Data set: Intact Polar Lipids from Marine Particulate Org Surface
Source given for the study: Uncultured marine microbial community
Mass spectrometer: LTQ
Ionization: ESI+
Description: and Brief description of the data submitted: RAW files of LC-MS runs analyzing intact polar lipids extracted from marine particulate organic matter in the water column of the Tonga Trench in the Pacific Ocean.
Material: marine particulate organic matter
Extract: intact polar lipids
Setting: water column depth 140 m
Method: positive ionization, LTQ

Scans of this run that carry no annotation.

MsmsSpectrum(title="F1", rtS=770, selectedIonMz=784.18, mz_array=[239.1242,241.2237,255.1917,257.1743,329.1866,331.1768,333.1953,493.2545,495.4745,513.3486,587.4305,605.3177,731.3636,749.3658,766.5543,767.3533], intensity_array=[0.099,0.034,0.037,0.108,0.038,0.782,0.078,0.036,0.043,0.106,0.146,1.000,0.030,0.215,0.037,0.078])

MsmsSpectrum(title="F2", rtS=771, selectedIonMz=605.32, mz_array=[215.1802,223.1998,225.1791,229.2176,239.2145,241.1608,255.0935,257.1675,264.9969,275.1248,293.2542,307.3310,319.2098,327.2335,329.2766,331.2214,333.2496,349.1650,359.3043,379.3142,467.3801,485.5326,495.2502,513.4092,531.3533,549.5029,563.4708,587.3361], intensity_array=[0.114,0.154,0.128,0.210,0.161,0.114,0.293,0.410,0.108,0.120,0.146,0.107,0.110,0.117,0.206,0.854,0.180,0.166,0.194,0.154,0.184,0.108,0.242,1.000,0.131,0.169,0.119,0.819])

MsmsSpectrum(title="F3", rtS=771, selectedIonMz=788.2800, mz_array=[239.1380,241.2205,242.2597,257.1782,258.1870,259.2187,305.1741,331.2189,332.2333,333.2422,334.2263,335.2396,336.3077,498.4436,515.3873,516.4033,589.6686,590.5022,606.8010,607.4292,608.3910,609.3619,734.4319,751.4688,752.4207,753.3391,769.7469,770.4886], intensity_array=[0.035,0.039,0.035,0.038,0.033,0.032,0.032,0.121,0.087,0.525,0.332,0.097,0.046,0.030,0.101,0.078,0.047,0.107,0.050,0.246,1.000,0.130,0.050,0.033,0.239,0.033,0.070,0.068])

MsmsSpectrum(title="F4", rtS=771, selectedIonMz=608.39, mz_array=[239.2581,241.1158,255.2430,256.0737,257.1575,259.1757,278.3344,280.3076,282.2067,313.1671,319.2314,331.1561,332.4073,333.3195,334.2867,335.1734,336.1594,361.2313,371.3754,377.3346,480.4315,497.3536,498.4805,515.4661,516.5601,552.2270,589.3531,590.5211], intensity_array=[0.099,0.170,0.094,0.111,0.174,0.148,0.176,0.113,0.090,0.111,0.122,0.274,0.198,0.361,0.301,0.175,0.148,0.135,0.132,0.126,0.160,0.091,0.258,0.182,0.429,0.094,0.267,1.000])

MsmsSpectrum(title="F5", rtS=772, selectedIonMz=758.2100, mz_array=[264.9843,281.1836,341.0387,379.2527,429.1289,503.0860,511.3093,547.3723,563.1619,569.2386,578.1073,579.3004,581.1996,590.4930,615.4795,616.1848,671.6096,696.8555,697.6163,698.6575,713.8337,714.5916,721.2245,725.4202,731.2296,738.3859,739.4272,740.6323], intensity_array=[0.123,0.423,0.171,0.193,0.217,0.138,0.157,0.129,1.000,0.295,0.121,0.144,0.128,0.180,0.166,0.133,0.181,0.110,0.136,0.159,0.135,0.201,0.163,0.137,0.150,0.266,0.860,0.747])

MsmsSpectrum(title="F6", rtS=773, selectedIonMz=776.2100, mz_array=[241.0105,313.3155,337.2672,499.4586,500.6524,501.3556,502.4941,510.2921,580.3927,581.3951,583.0024,595.2794,596.4371,597.3612,641.5297,715.1096,722.2827,723.3005,731.6524,739.3176,740.6870,741.7042,743.2636,744.1811,756.6792,757.4438,758.4735,759.3315], intensity_array=[0.133,0.105,0.094,0.140,0.264,1.000,0.177,0.145,0.116,0.357,0.109,0.365,0.978,0.260,0.102,0.137,0.236,0.092,0.193,0.303,0.326,0.089,0.256,0.115,0.230,0.850,0.539,0.191])

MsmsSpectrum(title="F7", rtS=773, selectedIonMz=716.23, mz_array=[283.2641,285.1844,309.2888,310.3266,311.1669,517.4946,518.4904,519.5205,535.7919,536.5265,537.4324,551.9786,554.5546,563.2826,575.4966,612.2141,613.2903,655.3364,656.3352,676.0998,679.5212,680.5383,681.5463,683.1088,685.4066,697.1746,698.4099,699.2763], intensity_array=[0.074,1.000,0.469,0.069,0.063,0.085,0.344,0.239,0.172,0.454,0.397,0.043,0.036,0.051,0.065,0.186,0.089,0.168,0.057,0.035,0.044,0.099,0.091,0.070,0.057,0.297,0.298,0.136])

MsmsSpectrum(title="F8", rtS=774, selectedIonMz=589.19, mz_array=[219.1918,237.1470,513.1054,514.3226,529.1801,530.2215,557.1735,558.1826], intensity_array=[0.031,0.101,0.128,0.036,1.000,0.232,0.275,0.069])

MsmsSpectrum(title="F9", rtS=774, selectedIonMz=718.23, mz_array=[285.1663,286.2052,309.2141,310.2571,311.2990,497.2564,519.6838,520.4456,521.4603,536.6501,537.3273,538.1748,539.2779,657.1943,682.4477,685.2075,699.3775,700.3238,701.3178], intensity_array=[1.000,0.489,0.229,0.271,0.251,0.064,0.092,0.292,0.122,0.064,0.118,0.735,0.197,0.072,0.085,0.068,0.135,0.093,0.033])

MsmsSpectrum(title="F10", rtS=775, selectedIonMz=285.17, mz_array=[81.0841,82.0188,89.1228,93.0030,95.0682,96.1078,97.0957,100.9948,103.0675,109.0129,109.8611,110.9599,113.0713,123.0421,137.1091,173.1969,193.0464,202.0258,211.0189,212.2567,229.1504,230.1704], intensity_array=[0.321,0.064,0.048,0.035,0.572,0.093,0.194,0.033,0.040,0.495,0.082,0.213,0.046,0.244,0.141,0.037,0.079,0.069,0.234,0.122,1.000,0.068])

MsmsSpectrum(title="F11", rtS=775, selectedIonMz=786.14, mz_array=[239.2176,240.2226,241.1935,255.1901,257.0939,258.2301,329.0913,331.1403,332.1643,333.2336,335.3205,494.3393,496.3807,513.4135,514.4167,515.4182,587.4304,588.3162,589.3762,605.4132,606.4634,607.5203,725.3370,749.3287,750.3591,751.4633,766.8820,768.4927], intensity_array=[0.147,0.057,0.066,0.049,0.148,0.045,0.039,0.987,0.403,0.338,0.047,0.046,0.045,0.047,0.080,0.043,0.112,0.141,0.055,0.748,1.000,0.327,0.054,0.214,0.317,0.061,0.215,0.088])

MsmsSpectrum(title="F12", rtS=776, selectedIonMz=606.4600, mz_array=[185.2131,215.0974,227.2398,237.0589,239.1010,251.1591,255.1668,256.1077,257.2146,259.2416,263.1130,329.2736,331.1334,332.2361,333.2368,334.3365,391.2618,469.1299,477.2946,485.3287,513.7715,514.5750,515.5015,531.4705,577.3508,587.3924,588.4636,589.4976], intensity_array=[0.153,0.144,0.197,0.157,0.309,0.153,0.256,0.179,0.373,0.197,0.193,0.227,0.947,0.338,0.365,0.257,0.219,0.230,0.227,0.302,0.433,0.174,0.205,0.272,0.244,1.000,0.869,0.410])

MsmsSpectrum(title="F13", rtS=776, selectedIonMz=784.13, mz_array=[239.1886,241.2251,255.1861,257.2087,329.3007,331.1921,333.2634,493.2363,495.4683,513.3635,587.3564,605.3876,731.4372,749.3578,765.8834,766.7375,767.3705], intensity_array=[0.102,0.031,0.037,0.105,0.035,0.747,0.068,0.050,0.063,0.087,0.176,1.000,0.040,0.315,0.031,0.049,0.044])

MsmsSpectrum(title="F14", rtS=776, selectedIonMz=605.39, mz_array=[171.1115,213.1701,237.1691,239.1649,241.1686,251.1431,255.2518,257.2236,281.2109,321.3697,329.2554,331.2338,333.2626,335.2685,349.3053,373.3164,399.3990,415.3075,429.0927,467.4475,495.4536,513.5363,523.3212,531.4846,535.3472,563.4573,577.3087,587.4769], intensity_array=[0.148,0.172,0.198,0.351,0.144,0.241,0.176,0.413,0.153,0.159,0.316,0.723,0.167,0.148,0.238,0.169,0.180,0.151,0.172,0.173,0.529,0.792,0.149,0.310,0.157,0.200,0.288,1.000])

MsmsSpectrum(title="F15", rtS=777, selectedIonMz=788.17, mz_array=[239.1279,241.2459,257.2071,305.2328,331.2453,332.3580,333.2130,334.2307,335.2960,336.3052,359.3096,495.3667,496.4175,497.5104,498.3475,515.3575,516.4108,534.4304,589.4022,590.4084,607.3671,608.3895,751.3227,752.4485,754.5793,768.2881,769.1926,770.1840], intensity_array=[0.038,0.074,0.063,0.057,0.213,0.137,0.796,0.364,0.083,0.046,0.038,0.042,0.034,0.041,0.054,0.116,0.093,0.033,0.131,0.123,0.956,1.000,0.197,0.213,0.037,0.057,0.151,0.083])

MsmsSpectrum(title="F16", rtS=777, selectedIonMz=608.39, mz_array=[236.9166,239.1001,241.0827,253.2156,255.0763,259.2921,265.1165,267.1479,308.2548,319.2312,328.1859,331.2493,333.2277,334.1844,335.2553,336.1393,399.2644,497.3909,498.2928,510.4088,515.5235,516.4850,523.3661,533.4304,534.3676,565.4384,589.4346,590.4359], intensity_array=[0.149,0.242,0.261,0.171,0.151,0.157,0.148,0.176,0.163,0.173,0.166,0.244,0.595,0.230,0.485,0.193,0.215,0.255,0.234,0.165,0.913,0.419,0.195,0.210,0.204,0.174,0.533,1.000])

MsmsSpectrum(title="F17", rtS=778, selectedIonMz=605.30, mz_array=[235.1629,255.1997,331.3663,366.3549,495.4749,513.3354,528.0894,529.3537,531.6989,544.2901,545.3059,546.2270,562.1463,569.1558,571.8765,573.1992,576.0877,577.2497,578.3277,586.2927,587.2785], intensity_array=[0.037,0.047,0.045,0.122,0.032,0.080,0.035,0.041,0.040,0.043,0.200,0.164,0.039,0.043,0.050,0.039,0.219,0.142,0.044,1.000,0.288])

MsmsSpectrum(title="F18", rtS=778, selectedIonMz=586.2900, mz_array=[183.1981,245.2940,294.0615,313.3665,315.9055,325.3495,329.3928,333.0677,342.0430,343.8178,348.1483,363.4105,364.7300,425.4141,427.3716,467.4152,471.2274,485.1209,487.3063,513.5040,529.3736,540.0741,551.6807,558.2778,568.3132,569.5531,570.3807,571.9947], intensity_array=[0.268,0.170,0.374,0.299,0.193,0.257,0.345,0.570,0.457,0.493,0.816,0.110,0.406,0.132,0.199,0.202,0.101,0.291,0.779,1.000,0.153,0.193,0.179,0.394,0.415,0.477,0.383,0.138])

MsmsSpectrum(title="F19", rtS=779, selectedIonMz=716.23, mz_array=[283.2524,285.1715,309.2729,517.5367,518.3890,519.4066,535.3144,536.3228,537.2448,554.3813,575.4003,580.4500,612.1880,613.1699,619.4938,655.3307,656.3353,680.4424,681.4763,683.2698,685.4648,686.9698,697.1552,698.4587,699.3428], intensity_array=[0.157,1.000,0.427,0.062,0.286,0.418,0.093,0.478,0.391,0.033,0.055,0.044,0.183,0.050,0.035,0.103,0.040,0.088,0.054,0.059,0.062,0.031,0.153,0.189,0.055])

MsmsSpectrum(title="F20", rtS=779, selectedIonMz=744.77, mz_array=[459.1732,465.3513,469.2191,470.3956,481.8415,489.2445,495.5616,497.3000,515.0801,516.1848,577.4354,584.2800,602.4080,631.2881,639.5636,658.4570,683.3259,684.2786,685.4283,708.4182,709.3488,711.2745,713.3563,718.2250,725.4396,726.3843,727.2589,729.1866], intensity_array=[0.082,0.108,0.559,0.106,0.084,0.085,0.070,0.092,0.101,0.077,0.104,0.072,0.086,0.076,0.069,0.070,0.159,0.081,0.190,0.341,0.103,0.241,0.084,0.102,0.505,1.000,0.297,0.071])

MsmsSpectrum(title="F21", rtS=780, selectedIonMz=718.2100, mz_array=[285.1745,286.1739,309.1624,310.2181,311.2733,493.3199,497.3019,519.5356,520.3730,521.4346,537.2294,538.2665,539.2043,682.5567,685.2968,698.6015,699.4552,700.3819,701.0533], intensity_array=[1.000,0.331,0.154,0.148,0.433,0.032,0.060,0.058,0.200,0.226,0.132,0.408,0.551,0.107,0.033,0.064,0.127,0.115,0.040])

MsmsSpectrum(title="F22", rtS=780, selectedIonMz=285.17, mz_array=[81.0628,83.0732,85.0513,88.9655,94.9752,96.0489,103.1340,109.0928,109.9792,111.0774,112.0692,117.1552,123.0121,124.1328,124.9195,137.1202,149.1667,151.0788,188.2376,191.0298,194.1275,211.1041,212.1670,229.2060,230.1888], intensity_array=[0.139,0.075,0.097,0.043,0.561,0.161,0.071,0.480,0.062,0.203,0.063,0.051,0.397,0.111,0.039,0.234,0.043,0.059,0.070,0.089,0.039,0.362,0.124,1.000,0.177])

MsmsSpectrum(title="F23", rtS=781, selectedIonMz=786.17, mz_array=[239.0939,240.1007,241.2107,257.1285,305.2523,331.1969,332.1658,333.2309,334.1992,335.1716,495.3128,513.3022,514.3845,587.3153,588.4608,589.4904,604.7634,605.4085,606.4243,607.4686,732.4398,749.4332,750.3932,751.3205,765.9971,766.6740,767.3509,768.2225], intensity_array=[0.145,0.061,0.059,0.127,0.049,1.000,0.382,0.329,0.069,0.060,0.072,0.124,0.077,0.112,0.158,0.058,0.060,0.801,0.917,0.454,0.078,0.281,0.302,0.115,0.054,0.081,0.138,0.117])

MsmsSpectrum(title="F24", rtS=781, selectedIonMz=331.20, mz_array=[107.0108,119.0961,120.8386,128.9250,131.1113,132.9928,134.9203,141.0330,143.1615,147.0789,155.0531,157.1448,158.9775,161.1836,169.0664,173.0374,174.9773,183.1006,185.0285,187.1019,197.1640,201.2278,215.0647,239.1846,240.1509,257.1828,258.2823,275.2220], intensity_array=[0.094,0.128,0.127,0.085,0.235,0.143,0.079,0.099,0.156,0.088,0.192,0.083,0.222,0.375,0.418,0.192,0.100,0.171,0.147,0.226,0.154,0.084,0.118,1.000,0.225,0.536,0.087,0.101])

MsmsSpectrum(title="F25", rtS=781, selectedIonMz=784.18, mz_array=[239.2131,255.2276,257.1875,329.2229,331.1674,333.2339,493.2553,495.2854,513.3691,587.4242,605.3904,731.4564,749.3150,766.4473,767.2552], intensity_array=[0.099,0.042,0.119,0.035,0.755,0.062,0.030,0.056,0.090,0.110,1.000,0.038,0.288,0.067,0.071])

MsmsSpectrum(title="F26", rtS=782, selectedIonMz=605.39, mz_array=[173.1422,199.1129,211.2202,213.0794,215.1083,233.0452,239.1736,241.1912,257.1318,265.2487,293.0789,307.2701,329.2783,331.3566,333.2689,335.3387,337.2335,347.2743,379.3681,411.2858,417.2397,469.4836,485.5436,495.3986,513.4714,531.3061,535.4136,587.3155], intensity_array=[0.100,0.113,0.113,0.163,0.101,0.109,0.344,0.152,0.374,0.102,0.142,0.116,0.162,0.516,0.363,0.112,0.109,0.183,0.096,0.109,0.099,0.128,0.119,0.247,0.821,0.143,0.117,1.000])

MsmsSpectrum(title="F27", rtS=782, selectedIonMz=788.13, mz_array=[239.1340,240.2031,241.1878,257.1121,259.1547,305.2826,331.1481,332.1840,333.1796,334.2512,335.3048,336.3069,359.3920,495.2999,497.4459,498.3923,515.4523,516.3786,589.4193,590.4533,607.3653,608.4719,733.3485,751.3103,752.4698,768.5589,769.2867,770.1614], intensity_array=[0.041,0.034,0.058,0.044,0.044,0.057,0.207,0.082,0.788,0.240,0.096,0.038,0.033,0.039,0.045,0.032,0.103,0.058,0.126,0.104,1.000,0.678,0.036,0.228,0.154,0.086,0.097,0.063])

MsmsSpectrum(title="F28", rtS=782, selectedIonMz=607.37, mz_array=[213.1529,239.1992,241.1794,253.1835,255.1224,257.1815,259.2529,331.3165,333.2328,334.1133,335.3018,391.3313,393.3919,403.3275,417.2529,419.3312,431.1738,497.3694,498.4587,515.3698,516.4724,523.4694,533.4651,571.4621,579.4131,588.8884,589.5759,590.5335], intensity_array=[0.227,0.211,0.145,0.132,0.217,0.304,0.175,0.306,0.429,0.127,0.366,0.115,0.182,0.149,0.173,0.155,0.192,0.327,0.136,0.618,0.367,0.152,0.134,0.120,0.157,0.202,1.000,0.343])

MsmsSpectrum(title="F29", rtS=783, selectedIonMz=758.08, mz_array=[281.1458,331.2089,341.2340,392.2670,476.4008,479.1438,489.4492,543.3062,563.3178,578.8697,590.4468,609.6877,615.5903,616.6545,643.1476,696.4172,697.4632,698.4008,711.4492,712.6767,721.4408,723.7424,724.8321,725.6765,738.5863,739.5475,740.9446,745.3409], intensity_array=[0.227,0.120,0.128,0.094,0.108,0.143,0.101,0.112,0.717,0.153,0.219,0.127,0.212,0.186,0.148,0.187,0.336,0.100,0.111,0.119,0.136,0.098,0.245,0.106,0.318,1.000,0.217,0.094])

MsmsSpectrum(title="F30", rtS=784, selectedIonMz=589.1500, mz_array=[237.1799,513.1855,529.2014,530.2214,557.2106,558.2047], intensity_array=[0.032,0.113,1.000,0.121,0.260,0.044])
